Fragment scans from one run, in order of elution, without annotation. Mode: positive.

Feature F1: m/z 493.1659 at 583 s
82.0653 49
88.0394 75
104.0262 60
105.0699 49
115.0543 53
116.0262 63
151.0310 71
181.1011 43
189.0466 50
217.1013 45
229.1014 40
233.1328 41
243.1163 66
244.1248 64
257.1326 57
259.1485 100
279.0934 45
285.1276 42
293.1087 43
295.1245 77
321.1046 42
339.1147 48

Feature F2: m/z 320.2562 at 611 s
95.0856 6
107.0852 7
115.8884 5
131.0860 5
133.1012 5
139.0387 4
260.2023 7
320.2562 100

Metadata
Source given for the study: environmental samples
MS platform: Q Exactive
Material: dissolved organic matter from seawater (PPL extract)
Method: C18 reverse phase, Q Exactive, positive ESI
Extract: solid phase extraction (PPL), methanol
Dataset: Lab ETNP 2017 and 2018
